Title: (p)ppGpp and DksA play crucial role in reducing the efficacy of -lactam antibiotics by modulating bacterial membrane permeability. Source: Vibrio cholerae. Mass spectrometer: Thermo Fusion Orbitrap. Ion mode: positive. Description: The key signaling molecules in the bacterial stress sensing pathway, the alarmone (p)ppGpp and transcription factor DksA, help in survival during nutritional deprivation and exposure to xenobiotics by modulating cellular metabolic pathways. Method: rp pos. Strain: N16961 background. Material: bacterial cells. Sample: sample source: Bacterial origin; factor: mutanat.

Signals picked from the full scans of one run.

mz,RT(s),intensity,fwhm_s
206.1024,6,4.7e3,23
237.1841,10,3.7e3,16
139.0390,11,3.9e3,18
329.0052,11,3.0e3,12
207.1370,11,2.9e3,11
292.2201,13,4.1e3,11
267.2684,15,3.4e3,9
90.0632,17,4.3e3,18
186.1571,17,3.2e3,16
187.0965,17,2.9e3,19
219.2107,17,2.8e3,14
141.0910,19,1.3e4,11
203.1066,19,4.6e3,27
233.1537,19,3.5e3,16
243.1955,19,3.4e3,9
141.0659,20,4.1e3,14
252.1888,20,3.3e3,11
171.1016,22,6.5e3,14
175.1482,22,5.4e3,25
115.0388,22,4.9e3,9
103.0391,22,4.5e3,21
435.2953,22,3.3e3,14
198.1570,22,3.1e3,14
201.1122,22,3.1e3,19
375.1014,24,4.5e3,16
265.2163,24,3.6e3,14
142.1308,24,3.5e3,11
250.2013,24,3.2e3,9
348.1596,24,3.1e3,11
374.1029,26,7.7e3,18
250.1883,26,4.1e3,18
301.0586,26,3.9e3,18
155.1341,26,3.7e3,12
181.0852,26,3.3e3,19
362.1388,27,5.1e3,19
101.0234,27,4.8e3,12
129.0547,29,5.6e3,16
272.2666,31,4.1e3,21
146.1652,33,3.3e4,7
166.9863,33,2.7e4,5
130.0863,34,3.1e4,11
185.1148,36,2.8e4,9
225.1826,36,2.6e4,12
231.2180,36,2.4e4,7
157.0829,36,1.5e4,12
441.2975,38,3.1e4,12
255.1720,38,2.8e4,5
120.9662,42,1.2e4,12
589.0444,45,2.1e4,7
404.0256,47,2.7e4,7
244.0792,47,2.6e4,7
405.0096,47,2.6e4,11
187.0002,47,2.1e4,20
129.0659,47,6.2e3,11
487.1657,49,3.1e4,7
204.0866,49,3.0e4,9
70.0653,49,2.7e4,9
97.0285,49,2.5e4,9
576.0739,49,2.2e4,7
527.1583,49,2.1e4,7
175.1077,49,1.8e4,7
688.1742,49,1.8e4,7
346.0411,49,1.7e4,9
184.0580,49,1.2e4,11
851.2641,49,1.1e4,7
301.1154,49,8.0e3,9
115.0390,49,7.7e3,64
183.1015,49,7.4e3,12
72.0446,49,5.2e3,18
367.0816,50,3.3e4,7
219.0976,50,2.7e4,5
291.1187,50,2.2e4,5
411.0985,50,2.1e4,7
245.1132,50,1.9e4,5
526.9538,50,1.8e4,11
163.0603,50,1.4e4,7
590.0898,50,1.3e4,9
119.0166,50,1.2e4,7
141.0908,50,1.1e4,14
159.0633,50,6.2e3,9
119.0704,50,6.1e3,78
259.2269,50,4.4e3,19
163.1481,50,4.3e3,23
604.0431,52,1.9e4,12
217.1798,54,1.7e4,55
237.0793,54,1.2e4,48
217.0319,54,7.8e3,7
161.0937,54,7.1e3,9
73.0286,54,5.0e3,12
123.0441,54,5.0e3,11
450.0187,56,3.2e4,16
221.0845,56,5.2e3,19
146.0812,56,4.9e3,9
199.1329,56,4.8e3,18
157.0108,58,2.6e4,9
125.0384,58,1.6e4,34
178.9927,58,8.1e3,7
142.9481,58,7.1e3,14
237.1848,58,6.2e3,58
165.1387,58,5.6e3,50
